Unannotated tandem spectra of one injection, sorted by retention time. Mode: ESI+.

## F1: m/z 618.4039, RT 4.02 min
     peak_mz    abundance
=========================
    113.0623           20
    129.0932           21
    243.1537           27
    309.9499           28
    454.9696           28
    540.0029           33
    572.0266           19
    588.7811           24
    602.2711           21
    618.4102          100

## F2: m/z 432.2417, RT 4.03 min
     peak_mz    abundance
=========================
     89.0603           24
    100.1172           26
    158.0716           24
    177.1053           28
    188.1014           23
    228.1210          100
    276.1656           25
    294.0951           24
    361.1739           23
    412.8881           21

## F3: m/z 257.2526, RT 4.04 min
     peak_mz    abundance
=========================
     97.1021           74
    135.1217           81
    171.1110           50
    186.1395           68
    202.9019           67
    212.1953          100
    249.0585           58

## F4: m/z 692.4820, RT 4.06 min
     peak_mz    abundance
=========================
     89.0576           24
    177.0887           26
    180.0883           26
    205.1510           25
    210.1172           26
    249.1689           36
    628.1410           28
    690.4714           28
    690.8183           29
    692.4769          100

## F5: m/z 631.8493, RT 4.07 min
     peak_mz    abundance
=========================
     89.0584           32
    133.0839           69
    193.0475          100
    204.0035           18
    237.0747           20
    277.0908           19
    446.0900           20
    487.0827           23
    491.1806           22
    582.8551           23

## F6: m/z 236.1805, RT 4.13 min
     peak_mz    abundance
=========================
    101.0567           24
    171.1106          100
    172.0897           41
    176.9889           16
    224.9469            9

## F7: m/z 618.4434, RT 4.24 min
     peak_mz    abundance
=========================
    192.0571           21
    249.1675           28
    268.9193           30
    289.9476           26
    309.9436           33
    331.9508           30
    539.9945           25
    587.6397           23
    601.4064           29
    618.4371          100

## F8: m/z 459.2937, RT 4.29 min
     peak_mz    abundance
=========================
     84.0796           26
    133.0865           36
    134.0879           28
    189.1584           23
    233.7921           33
    241.1410          100
    277.0691           21
    317.0647           22
    359.1437           22
    447.2243           21

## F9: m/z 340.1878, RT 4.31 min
     peak_mz    abundance
=========================
    140.0164           15
    228.1058           11
    231.1740           14
    242.1929           19
    268.2668           14
    275.1255           12
    296.1935           11
    299.1575          100
    313.6774           25
    338.1749           25

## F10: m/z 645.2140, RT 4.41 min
     peak_mz    abundance
=========================
    102.0657           23
    120.0812           28
    189.0460           16
    228.1205           28
    265.1638           22
    305.1774           18
    484.7981           17
    549.4599           17
    591.6713           17
    645.2178          100

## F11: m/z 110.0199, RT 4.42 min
     peak_mz    abundance
=========================
     82.9981            5
     89.5131           26
     98.5111          100
     99.5289           13
    110.0192           26

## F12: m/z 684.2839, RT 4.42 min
     peak_mz    abundance
=========================
     86.0971           44
    193.0462           45
    325.1270           31
    341.0666           78
    385.0984          100
    429.1185           57
    664.3028           46
    667.2639           38
    681.4353           76
    682.4185           34

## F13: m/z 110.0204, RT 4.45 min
     peak_mz    abundance
=========================
     89.5056           44
     98.5122          100
     99.0137           50
     99.1124           14
     99.3009           10
    110.0210           38

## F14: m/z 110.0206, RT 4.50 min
     peak_mz    abundance
=========================
     89.5067           55
     91.0321           12
     98.5127          100
     98.5856            9
    110.0232           24

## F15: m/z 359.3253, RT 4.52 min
     peak_mz    abundance
=========================
    164.0819            5
    183.1716            6
    226.2148           18
    240.2313          100
    241.2349           10
    305.2108            7
    339.2323            8
    341.2428            6
    357.1985            6
    359.3242           43

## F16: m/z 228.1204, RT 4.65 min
     peak_mz    abundance
=========================
    111.0804           92
    137.1354          100
    144.9227           77
    186.9825           86
    191.1037           72
    201.0755           95
    209.9785           83

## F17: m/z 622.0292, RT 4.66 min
     peak_mz    abundance
=========================
    177.1085            7
    281.1028            4
    329.9641            4
    349.9705            3
    393.9699            4
    455.9795            3
    539.4499            4
    540.0070           14
    619.3309            3
    622.0306          100

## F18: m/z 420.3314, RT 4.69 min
     peak_mz    abundance
=========================
    135.1280           23
    173.1050           29
    250.9829           18
    259.1073           18
    273.0868           24
    337.2195           19
    359.2185           33
    401.2466           24
    418.2637           24
    420.3355          100

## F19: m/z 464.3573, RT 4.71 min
     peak_mz    abundance
=========================
    160.0829            8
    193.0411            9
    231.1396            8
    234.1368            9
    235.1451            8
    259.1385            9
    357.0844            8
    358.1314            9
    456.3264           11
    464.3556          100

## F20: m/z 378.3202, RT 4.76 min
     peak_mz    abundance
=========================
    137.1361           17
    138.0908           10
    143.0303           17
    148.0976           14
    209.9466           13
    256.2176           14
    256.2635           11
    286.2761           40
    287.2754           10
    378.3193          100

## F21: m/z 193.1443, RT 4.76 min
     peak_mz    abundance
=========================
     82.0690           51
     83.0730           87
     84.0807          100
     99.9859           18
    135.0414           29
    153.0586           47
    181.0093           22

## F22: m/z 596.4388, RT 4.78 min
     peak_mz    abundance
=========================
    103.0413            9
    144.0746            9
    193.0469           14
    206.0587            9
    237.0728            8
    309.1482            8
    332.7914           10
    382.2409           10
    409.0694            9
    596.4359          100

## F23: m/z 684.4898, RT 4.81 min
     peak_mz    abundance
=========================
    206.0549            7
    278.1566            8
    345.2023           99
    346.2043           37
    347.2038            9
    359.2213           26
    360.2208            8
    470.2899            8
    676.3587            7
    684.4868          100

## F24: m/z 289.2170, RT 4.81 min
     peak_mz    abundance
=========================
    103.0401           74
    139.1508           59
    157.0053           51
    168.0334           82
    169.0189           53
    195.1089           51
    205.1294           50
    212.2339          100
    271.2406           79
    287.1998           60

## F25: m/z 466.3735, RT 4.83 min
     peak_mz    abundance
=========================
    220.1532            3
    252.2228            2
    256.2574            2
    286.2730           12
    294.1928            2
    330.3001            3
    374.3239            6
    375.3326            4
    464.3797            2
    466.3718          100

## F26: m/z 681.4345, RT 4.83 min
     peak_mz    abundance
=========================
    133.0881           49
    193.0473           43
    206.0579           44
    343.1880          100
    345.2128           79
    346.2104           44
    486.2764           39
    577.3213           35
    679.4261           43
    681.4352           35

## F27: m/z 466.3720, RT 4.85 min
     peak_mz    abundance
=========================
     89.0614            9
    101.0584           10
    130.1526            8
    256.0143            7
    286.2752           10
    362.1541            8
    374.9301            8
    405.2928           11
    464.3068            8
    466.3725          100

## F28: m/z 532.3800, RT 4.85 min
     peak_mz    abundance
=========================
    184.0519            9
    189.1069            9
    200.0938           10
    243.1190            9
    272.1438           11
    363.1892           16
    364.1917           80
    365.1802           11
    453.0461            8
    532.3820          100

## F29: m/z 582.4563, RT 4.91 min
     peak_mz    abundance
=========================
    133.0867            4
    256.2575            3
    300.2888            4
    344.3233            6
    376.8916            3
    388.3380            5
    432.3773            3
    476.3795            5
    477.3870            4
    582.4553          100

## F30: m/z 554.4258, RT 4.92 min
     peak_mz    abundance
=========================
    133.0858            5
    228.1224           11
    242.2434            6
    269.1501            5
    314.2689            5
    385.9812            5
    548.7601            6
    551.3587            5
    552.4169            9
    554.4238          100

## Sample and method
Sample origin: Homo sapiens
Instrument: maXis
Preparation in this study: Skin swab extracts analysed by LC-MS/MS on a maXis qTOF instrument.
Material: skin swab extract
Title: skin swabs
